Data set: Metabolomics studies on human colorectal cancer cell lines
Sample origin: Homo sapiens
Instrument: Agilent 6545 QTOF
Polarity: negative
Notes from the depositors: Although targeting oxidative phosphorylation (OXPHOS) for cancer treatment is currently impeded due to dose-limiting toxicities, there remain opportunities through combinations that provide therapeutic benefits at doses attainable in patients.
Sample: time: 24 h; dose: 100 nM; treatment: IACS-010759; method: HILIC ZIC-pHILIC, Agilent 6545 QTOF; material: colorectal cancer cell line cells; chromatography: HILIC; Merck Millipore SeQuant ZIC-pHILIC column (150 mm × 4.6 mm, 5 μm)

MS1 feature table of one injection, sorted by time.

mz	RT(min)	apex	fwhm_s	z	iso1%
139.999	30.27	2.8e3	15	-	-
259.921	30.27	2.8e3	25	-	-
648.821	30.27	2.4e3	16	-	-
256.237	30.27	2.4e3	70	-	-
156.996	30.27	2.2e3	3	-	-
652.086	30.28	6.8e3	91	1	56
326.031	30.28	6.7e3	125	-	-
96.980	30.28	6.5e3	9	-	-
115.934	30.28	6.1e3	20	-	-
135.970	30.28	6.1e3	17	-	-
380.999	30.28	5.8e3	39	-	-
339.924	30.28	5.8e3	67	-	-
121.029	30.28	5.5e3	103	-	-
342.025	30.28	5.5e3	93	-	-
95.992	30.28	4.2e3	9	-	-
137.940	30.28	4.0e3	7	-	-
233.039	30.28	3.7e3	22	-	-
121.043	30.28	3.6e3	101	-	-
100.946	30.28	3.6e3	14	-	-
561.864	30.28	3.5e3	10	-	-
183.012	30.28	3.5e3	11	-	-
294.134	30.28	3.4e3	50	-	-
128.035	30.28	3.4e3	57	-	-
599.098	30.28	2.9e3	27	2	94
669.112	30.28	2.8e3	14	-	-
254.041	30.28	2.8e3	13	-	-
606.859	30.28	2.4e3	16	-	-
260.920	30.28	2.4e3	16	-	-
854.168	30.28	2.4e3	22	-	-
691.828	30.28	2.1e3	17	-	-
852.177	30.28	2.1e3	18	-	-
115.920	30.29	1.0e4	21	-	-
339.903	30.29	1.0e4	78	-	-
132.923	30.29	7.6e3	22	-	-
100.934	30.29	6.2e3	19	-	-
604.114	30.29	5.6e3	89	-	-
380.927	30.29	5.6e3	13	1	30
483.882	30.29	5.1e3	14	-	-
344.062	30.29	5.0e3	24	-	-
543.850	30.29	4.3e3	10	-	-
716.604	30.29	4.1e3	11	2	134
617.101	30.29	4.0e3	10	-	-
411.089	30.29	3.9e3	7	-	-
517.853	30.29	3.9e3	7	-	-
268.029	30.29	3.8e3	122	-	-
347.125	30.29	3.6e3	43	-	-
395.978	30.29	3.2e3	16	-	-
508.061	30.29	3.2e3	24	-	-
836.155	30.29	3.0e3	30	-	-
608.603	30.29	2.8e3	9	-	-
543.874	30.29	2.7e3	6	-	-
99.926	30.29	2.6e3	28	-	-
398.064	30.29	2.6e3	11	-	-
372.099	30.29	2.4e3	58	-	-
306.075	30.29	2.4e3	5	-	-
291.181	30.29	2.4e3	5	-	-
137.955	30.29	2.4e3	5	-	-
209.008	30.29	2.4e3	50	-	-
578.819	30.29	2.4e3	6	-	-
647.823	30.29	2.4e3	10	-	-
692.827	30.29	2.3e3	21	-	-
98.956	30.29	2.3e3	31	-	-
816.156	30.29	2.2e3	10	-	-
739.170	30.29	2.1e3	9	-	-
607.115	30.29	2.1e3	8	-	-
416.089	30.30	1.0e4	74	-	-
135.945	30.30	1.0e4	7	-	-
335.901	30.30	9.2e3	5	-	-
164.051	30.30	8.5e3	99	-	-
527.044	30.30	7.9e3	8	-	-
518.851	30.30	7.5e3	6	1	42
232.925	30.30	7.2e3	7	-	-
338.901	30.30	7.1e3	6	-	-
499.150	30.30	6.9e3	8	1	29
297.173	30.30	6.8e3	10	-	-
544.847	30.30	6.5e3	9	1	46
396.888	30.30	6.4e3	5	-	-
208.042	30.30	6.2e3	16	-	-
292.892	30.30	5.7e3	5	-	-
634.076	30.30	5.6e3	108	-	-
189.032	30.30	5.5e3	9	-	-
379.908	30.30	5.4e3	8	-	-
397.084	30.30	5.0e3	10	-	-
439.898	30.30	4.9e3	6	-	-
291.160	30.30	4.8e3	14	-	-
251.049	30.30	4.8e3	12	-	-
528.043	30.30	4.8e3	7	-	-
622.825	30.30	4.6e3	8	1	55
391.097	30.30	4.5e3	5	-	-
500.840	30.30	4.5e3	7	1	44
364.893	30.30	4.4e3	24	-	-
617.165	30.30	4.1e3	10	-	-
414.878	30.30	3.9e3	6	-	-
474.844	30.30	3.9e3	5	-	-
310.903	30.30	3.5e3	5	-	-
395.869	30.30	3.5e3	6	-	-
78.967	30.30	3.4e3	10	-	-
666.830	30.30	3.4e3	13	1	58
342.047	30.30	3.4e3	7	-	-
154.962	30.30	3.2e3	8	-	-
343.056	30.30	3.2e3	39	-	-
621.828	30.30	3.1e3	8	-	-
232.943	30.30	3.1e3	6	-	-
376.031	30.30	2.9e3	32	-	-
471.119	30.30	2.8e3	7	-	-
426.079	30.30	2.8e3	3	-	-
293.197	30.30	2.7e3	3	-	-
207.012	30.30	2.7e3	7	-	-
335.044	30.30	2.5e3	7	-	-
381.065	30.30	2.4e3	7	-	-
563.860	30.30	2.3e3	9	-	-
630.014	30.30	2.3e3	30	-	-
210.900	30.30	2.3e3	4	-	-
346.121	30.30	2.2e3	4	-	-
79.969	30.30	2.1e3	8	-	-
253.528	30.30	2.1e3	4	-	-
309.172	30.30	2.1e3	7	-	-
535.080	30.30	2.1e3	3	-	-
499.844	30.30	2.1e3	5	-	-
599.148	30.30	2.1e3	9	-	-
439.876	30.32	1.0e4	7	-	-
251.031	30.32	9.5e3	9	-	-
344.041	30.32	9.3e3	100	-	-
190.031	30.32	8.7e3	125	-	-
485.133	30.32	8.7e3	7	1	30
165.018	30.32	8.5e3	103	-	-
484.879	30.32	8.4e3	13	1	36
95.980	30.32	8.4e3	11	-	-
268.009	30.32	7.6e3	120	-	-
172.973	30.32	7.5e3	6	-	-
670.099	30.32	7.2e3	10	1	52
233.020	30.32	7.2e3	19	-	-
339.220	30.32	6.6e3	38	-	-
373.083	30.32	6.6e3	88	-	-
154.947	30.32	6.5e3	7	-	-
128.021	30.32	6.4e3	51	-	-
451.079	30.32	5.9e3	46	-	-
708.095	30.32	5.4e3	29	2	66
335.922	30.32	4.7e3	6	-	-
853.166	30.32	4.6e3	11	-	-
257.925	30.32	4.6e3	12	-	-
485.159	30.32	4.3e3	5	-	-
391.093	30.32	4.2e3	29	-	-
379.931	30.32	3.7e3	12	-	-
373.104	30.32	3.6e3	93	-	-
1007.001	30.32	3.5e3	60	-	-
362.896	30.32	3.4e3	11	-	-
329.114	30.32	3.3e3	43	-	-
707.598	30.32	2.7e3	9	-	-
507.565	30.32	2.5e3	14	-	-
257.943	30.32	2.4e3	7	-	-
318.888	30.32	2.4e3	7	-	-
136.937	30.32	2.3e3	6	-	-
834.167	30.32	2.2e3	13	-	-
343.029	30.32	2.1e3	5	-	-
86.000	30.33	1.0e4	87	-	-
1047.906	30.33	9.6e3	26	1	24
440.895	30.33	8.4e3	9	-	-
329.093	30.33	6.4e3	90	-	-
347.104	30.33	6.1e3	97	-	-
835.156	30.33	6.1e3	20	-	-
588.854	30.33	5.4e3	13	1	43
608.105	30.33	4.9e3	18	-	-
433.067	30.33	4.7e3	49	-	-
726.106	30.33	4.5e3	30	-	-
326.051	30.33	3.7e3	44	-	-
77.970	30.33	3.3e3	9	-	-
269.013	30.33	3.3e3	82	-	-
516.568	30.33	3.2e3	11	2	93
665.832	30.33	3.1e3	12	-	-
1016.134	30.33	2.8e3	52	-	-
66.010	30.33	2.8e3	32	-	-
355.078	30.33	2.6e3	14	-	-
725.610	30.33	2.4e3	6	-	-
800.137	30.33	2.3e3	52	-	-
617.610	30.33	2.1e3	7	-	-
303.113	30.33	2.1e3	18	-	-
817.145	30.34	8.4e3	59	1	49
146.040	30.34	6.0e3	124	-	-
437.112	30.34	2.4e3	10	-	-
242.980	30.34	2.3e3	18	-	-
407.089	30.34	2.1e3	33	-	-
224.020	30.35	2.8e3	74	-	-
419.081	30.36	3.2e3	46	-	-
302.948	30.37	2.7e3	38	-	-
635.084	30.38	2.2e3	9	-	-
247.456	30.39	5.6e3	5	-	-
250.976	30.41	3.6e3	38	-	-
241.965	30.41	2.3e3	62	-	-
96.978	30.42	2.9e3	7	-	-
283.283	30.43	4.9e3	105	-	-
605.109	30.43	3.8e3	70	-	-
301.932	30.43	2.4e3	28	-	-
255.252	30.45	5.8e3	89	-	-
424.911	30.46	2.6e3	20	-	-
616.091	30.48	2.5e3	5	-	-
433.092	30.53	2.4e3	15	-	-
981.011	30.54	4.2e3	50	-	-
693.972	30.55	2.2e3	45	-	-
163.988	30.57	6.0e3	39	-	-
344.063	30.57	2.8e3	20	-	-
240.999	30.57	2.4e3	30	-	-
239.158	30.59	2.7e3	35	-	-
635.074	30.60	2.1e3	16	-	-
603.986	30.61	2.9e3	14	-	-
416.111	30.62	4.6e3	16	-	-
498.978	30.63	3.3e3	5	-	-
379.933	30.63	2.3e3	6	-	-
347.125	30.64	2.3e3	28	-	-
562.901	30.64	2.1e3	16	-	-
135.985	30.65	2.4e3	29	-	-
138.020	30.68	2.8e3	52	-	-
224.021	30.68	2.4e3	26	-	-
87.007	30.69	3.5e3	30	-	-
469.945	30.70	3.2e3	115	-	-
165.000	30.71	4.8e3	4	-	-
418.100	30.72	6.6e3	5	-	-
391.095	30.72	3.5e3	28	-	-
581.959	30.73	2.5e3	64	-	-
471.967	30.76	4.7e3	9	-	-
342.048	30.76	2.6e3	15	-	-
141.924	30.77	2.2e3	45	-	-
617.067	30.78	2.2e3	22	-	-
254.016	30.78	2.1e3	8	-	-
380.911	30.79	2.2e3	6	-	-
293.179	30.80	3.1e3	7	-	-
254.002	30.81	2.1e3	18	-	-
985.002	30.82	5.3e3	104	-	-
508.063	30.82	2.8e3	20	-	-
433.068	30.83	4.8e3	20	-	-
437.089	30.85	2.5e3	13	-	-
345.939	30.85	2.4e3	5	-	-
109.935	30.86	2.3e3	17	-	-
694.957	30.87	5.0e3	129	-	-
560.901	30.87	4.5e3	14	-	-
507.565	30.87	2.2e3	24	-	-
251.031	30.88	4.5e3	27	-	-
262.988	30.88	3.3e3	62	-	-
330.981	30.89	5.6e3	13	-	-
416.112	30.89	5.0e3	9	-	-
799.134	30.89	4.4e3	54	-	-
281.003	30.89	4.0e3	30	-	-
938.005	30.89	3.4e3	128	-	-
251.050	30.89	2.4e3	10	-	-
344.063	30.92	2.3e3	3	-	-
599.600	30.92	2.1e3	31	-	-
389.078	30.95	2.1e3	50	-	-
86.011	30.96	5.4e3	80	-	-
794.951	30.96	5.3e3	88	-	-
635.079	30.96	2.1e3	29	-	-
844.948	30.97	3.5e3	43	-	-
498.978	30.97	2.8e3	3	-	-
644.960	30.98	4.6e3	106	-	-
603.987	30.98	3.4e3	9	-	-
345.000	30.98	3.2e3	23	-	-
164.003	30.98	3.1e3	37	-	-
594.991	30.98	2.6e3	7	-	-
603.960	30.99	7.0e3	98	-	-
828.990	30.99	3.1e3	131	-	-
346.936	30.99	2.9e3	23	-	-
329.114	31.00	3.2e3	10	-	-
644.990	31.00	2.3e3	5	-	-
616.065	31.01	5.2e3	59	-	-
419.082	31.01	3.3e3	10	-	-
245.918	31.01	2.5e3	78	-	-
249.991	31.25	2.9e3	7	-	-
417.094	31.81	3.8e3	5	-	-
234.022	31.91	1.0e4	8	-	-
1169.972	31.91	5.0e3	9	-	-
94.981	31.91	4.6e3	9	-	-
252.034	31.92	1.0e4	8	-	-
146.025	31.92	6.9e3	5	-	-
416.089	31.92	4.5e3	4	-	-
